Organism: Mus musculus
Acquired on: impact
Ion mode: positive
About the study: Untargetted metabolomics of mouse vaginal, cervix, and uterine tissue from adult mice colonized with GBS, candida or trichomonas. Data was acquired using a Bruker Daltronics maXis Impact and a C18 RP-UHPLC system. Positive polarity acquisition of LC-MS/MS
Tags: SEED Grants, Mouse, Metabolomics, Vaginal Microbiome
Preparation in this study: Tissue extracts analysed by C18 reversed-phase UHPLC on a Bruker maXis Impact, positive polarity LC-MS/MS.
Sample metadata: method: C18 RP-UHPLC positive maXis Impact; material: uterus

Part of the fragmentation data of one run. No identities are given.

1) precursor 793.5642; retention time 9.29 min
{"MZ": [146.9817, 184.0739, 185.0765, 599.5039, 621.4872, 647.5051, 651.5356, 652.5424, 723.4972, 733.5195, 745.4835, 780.5577, 782.5699, 783.5720],
 "intensity": [3020, 9999, 673, 551, 503, 450, 1764, 655, 450, 1067, 644, 484, 796, 441]}

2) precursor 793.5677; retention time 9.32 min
{"MZ": [86.0980, 146.9817, 184.0738, 185.0765, 599.5085, 621.4925, 651.5385, 652.5401, 653.5526, 733.5182, 780.5511, 782.5740, 783.5790, 790.5759],
 "intensity": [459, 2922, 9999, 510, 455, 704, 1706, 765, 477, 785, 529, 910, 438, 441]}

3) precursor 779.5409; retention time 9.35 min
{"MZ": [86.0970, 146.9820, 164.9924, 184.0737, 575.5077, 577.5229, 597.4890, 598.4926, 599.5036, 600.5070, 721.4828, 722.4868, 723.4983, 724.5027],
 "intensity": [734, 7060, 526, 9999, 1368, 1338, 2739, 1157, 2438, 610, 3249, 1221, 2920, 888]}

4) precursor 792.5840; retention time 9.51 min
{"MZ": [146.9820, 164.0091, 184.0737, 185.0760, 597.4896, 649.5212, 721.4839, 733.5233, 747.4988, 780.5541, 781.5591, 782.5692, 790.5423, 792.5887],
 "intensity": [3047, 669, 9999, 1187, 564, 908, 517, 635, 766, 1254, 487, 511, 633, 922]}

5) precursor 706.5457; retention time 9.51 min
{"MZ": [125.0008, 184.0736, 185.0769, 702.7982, 703.1385, 703.4705, 703.8053, 706.5419],
 "intensity": [396, 9999, 676, 442, 1470, 1083, 729, 505]}

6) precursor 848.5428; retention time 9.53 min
{"MZ": [146.9822, 184.0742, 575.5034, 597.4904, 598.4863, 599.5051, 721.4800, 722.4883, 723.4957, 780.5557, 781.5583, 782.5722, 783.5775, 845.0761],
 "intensity": [3281, 1611, 936, 1976, 682, 742, 3325, 1445, 922, 9999, 5004, 3964, 1525, 701]}

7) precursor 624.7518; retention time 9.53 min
{"MZ": [477.9904, 540.0053, 558.0135, 622.0322, 623.0341, 624.7536],
 "intensity": [338, 1075, 316, 9999, 1560, 1891]}

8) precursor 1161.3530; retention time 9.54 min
{"MZ": [146.9820, 184.0738, 597.4905, 721.4824, 722.4827, 723.4944, 756.5538, 758.5716, 780.5546, 781.5599, 782.5702, 783.5750, 806.5704, 808.5855],
 "intensity": [1843, 6367, 1483, 2303, 1124, 1015, 752, 1198, 9999, 4321, 4633, 1682, 701, 1321]}

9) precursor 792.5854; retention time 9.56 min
{"MZ": [146.9814, 164.0082, 184.0736, 185.0775, 597.4902, 649.5200, 650.5276, 721.4844, 730.4908, 747.4977, 780.5532, 781.5571, 790.5422, 792.5906],
 "intensity": [2929, 1321, 9999, 1260, 550, 1456, 643, 541, 582, 1084, 1070, 614, 1478, 689]}

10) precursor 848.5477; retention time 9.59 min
{"MZ": [146.9816, 184.0730, 575.5042, 597.4827, 598.4891, 599.5015, 721.4787, 722.4860, 723.4920, 780.5556, 781.5579, 782.5728, 783.5700, 845.0775],
 "intensity": [3942, 2012, 1075, 2973, 903, 1066, 3852, 1650, 1360, 9999, 5463, 4768, 1556, 762]}

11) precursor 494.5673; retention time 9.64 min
{"MZ": [494.4724, 494.5678],
 "intensity": [355, 9999]}

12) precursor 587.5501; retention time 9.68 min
{"MZ": [587.5518],
 "intensity": [9999]}

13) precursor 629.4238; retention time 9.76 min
{"MZ": [269.2482, 283.2675, 629.4258],
 "intensity": [606, 631, 9999]}

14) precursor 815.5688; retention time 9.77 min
{"MZ": [86.0962, 146.9813, 184.0737, 185.0767, 631.5094, 755.5037, 756.5079, 757.5159, 759.5275, 812.5201, 812.6257, 813.5330, 813.6246, 815.5664],
 "intensity": [306, 1219, 9999, 795, 341, 981, 579, 570, 421, 715, 479, 489, 359, 3982]}

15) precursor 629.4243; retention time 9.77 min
{"MZ": [283.2616, 629.4244],
 "intensity": [589, 9999]}

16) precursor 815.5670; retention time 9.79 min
{"MZ": [86.0967, 146.9821, 184.0736, 185.0764, 755.5035, 756.5086, 757.5131, 759.5330, 812.5215, 812.6131, 813.5322, 813.6260, 815.5677],
 "intensity": [475, 1277, 9999, 649, 1006, 390, 372, 413, 503, 449, 507, 338, 3991]}

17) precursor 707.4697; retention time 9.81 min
{"MZ": [184.0748, 185.0768, 528.4837, 707.4786],
 "intensity": [9999, 931, 658, 5952]}

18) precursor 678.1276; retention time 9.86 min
{"MZ": [184.0732, 674.5159, 675.4382, 675.5192, 678.1229],
 "intensity": [644, 784, 665, 1123, 9999]}

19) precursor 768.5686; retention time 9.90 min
{"MZ": [146.9814, 164.0090, 184.0733, 185.0779, 330.2795, 341.3064, 342.3110, 563.5399, 625.5208, 627.5383, 628.5424, 709.5172, 766.5493, 766.5826],
 "intensity": [1224, 982, 9999, 695, 441, 1529, 489, 414, 418, 3935, 2228, 1369, 496, 625]}

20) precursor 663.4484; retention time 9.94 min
{"MZ": [226.9523, 252.8813, 660.4231, 663.4431],
 "intensity": [929, 593, 851, 9999]}

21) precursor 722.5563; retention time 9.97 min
{"MZ": [184.0734, 185.0758, 226.9519, 577.5276, 578.5298, 579.5370, 666.4751, 719.5133, 720.5660, 722.5551],
 "intensity": [9999, 1012, 927, 943, 3728, 769, 355, 328, 915, 6396]}

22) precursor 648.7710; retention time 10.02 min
{"MZ": [645.4802, 646.4793, 648.7729],
 "intensity": [1511, 1064, 9999]}

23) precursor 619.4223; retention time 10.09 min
{"MZ": [331.9540, 413.9718, 475.9869, 477.9925, 478.9808, 540.0046, 616.5749, 617.5123, 619.4241],
 "intensity": [1063, 1125, 875, 1023, 664, 3405, 734, 804, 9999]}

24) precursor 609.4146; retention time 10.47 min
{"MZ": [129.9890, 158.9639, 265.9648, 609.4171],
 "intensity": [796, 588, 640, 9999]}

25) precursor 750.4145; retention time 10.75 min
{"MZ": [184.0722, 226.9529, 265.9635, 361.2747, 385.2734, 709.3830, 710.3860, 711.3810, 712.3877],
 "intensity": [519, 549, 352, 651, 440, 9999, 4375, 5341, 1797]}

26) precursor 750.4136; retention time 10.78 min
{"MZ": [226.9501, 709.3837, 710.3886, 711.3845, 712.3874],
 "intensity": [400, 9999, 5029, 4807, 1908]}

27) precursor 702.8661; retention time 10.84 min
{"MZ": [158.9641, 184.0727, 226.9525, 265.9655, 294.9401, 362.9265, 430.9129, 645.3688, 677.4727, 677.7935, 690.2209, 700.4608, 700.7271, 701.2254],
 "intensity": [3022, 1128, 9999, 780, 1074, 2230, 800, 520, 533, 971, 547, 1197, 533, 684]}

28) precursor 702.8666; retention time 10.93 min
{"MZ": [90.9778, 158.9640, 226.9509, 227.9569, 265.9612, 362.9275, 430.9130],
 "intensity": [789, 2597, 9999, 502, 626, 1389, 579]}

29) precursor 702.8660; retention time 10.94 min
{"MZ": [90.9759, 129.9868, 158.9643, 184.0754, 226.9513, 227.9610, 265.9671, 294.9427, 362.9271],
 "intensity": [971, 521, 3288, 724, 9999, 442, 715, 618, 1113]}

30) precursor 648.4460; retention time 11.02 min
{"MZ": [129.9875, 158.9646, 200.9532, 226.9481, 648.4435],
 "intensity": [855, 626, 502, 1319, 9999]}

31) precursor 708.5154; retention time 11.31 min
{"MZ": [439.2040, 495.2654, 496.2725, 497.2784, 551.3311, 552.3325, 553.3384, 607.3114, 607.3928, 608.3980, 609.4062, 663.4564, 664.4607, 665.4584],
 "intensity": [1102, 5971, 2101, 521, 9364, 3640, 604, 430, 9999, 3723, 724, 7919, 4228, 671]}

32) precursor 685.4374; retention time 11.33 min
{"MZ": [685.4378],
 "intensity": [9999]}

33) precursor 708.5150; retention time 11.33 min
{"MZ": [439.2049, 440.2097, 495.2683, 496.2717, 497.2740, 551.3301, 552.3332, 553.3380, 607.3943, 608.3973, 609.3969, 663.4559, 664.4612, 665.4618],
 "intensity": [970, 478, 6171, 1875, 563, 9027, 3371, 649, 9999, 4414, 655, 8920, 4450, 820]}

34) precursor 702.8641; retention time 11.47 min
{"MZ": [90.9762, 129.9880, 158.9653, 226.9513, 227.9559, 265.9629, 294.9375, 339.2941, 362.9286, 495.2631, 551.3327, 607.3966, 663.4609],
 "intensity": [554, 450, 2339, 9999, 343, 503, 604, 333, 1631, 341, 370, 458, 386]}

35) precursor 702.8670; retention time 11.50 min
{"MZ": [90.9771, 158.9642, 226.9512, 227.9548, 228.9553, 265.9624, 362.9295, 430.9114, 607.4009, 663.4513],
 "intensity": [628, 2093, 9999, 565, 306, 837, 1784, 575, 604, 414]}

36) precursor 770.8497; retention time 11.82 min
{"MZ": [90.9770, 158.9630, 164.0069, 184.0724, 226.9513, 227.9563, 265.9618, 294.9393, 362.9269, 430.9141, 626.5171, 727.4653],
 "intensity": [396, 1385, 333, 1365, 9999, 341, 581, 435, 2407, 1535, 335, 364]}

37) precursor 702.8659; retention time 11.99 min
{"MZ": [90.9764, 158.9638, 226.9512, 227.9536, 265.9613, 294.9391, 362.9286, 430.9152],
 "intensity": [720, 2583, 9999, 564, 345, 798, 1943, 567]}

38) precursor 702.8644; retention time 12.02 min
{"MZ": [90.9773, 158.9634, 226.9512, 227.9527, 265.9617, 294.9368, 362.9283, 430.9139],
 "intensity": [713, 1991, 9999, 539, 334, 626, 1826, 632]}

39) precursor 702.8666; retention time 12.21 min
{"MZ": [90.9772, 158.9636, 184.0735, 226.9513, 227.9547, 294.9396, 362.9264, 430.9157],
 "intensity": [759, 2544, 458, 9999, 371, 474, 1820, 762]}
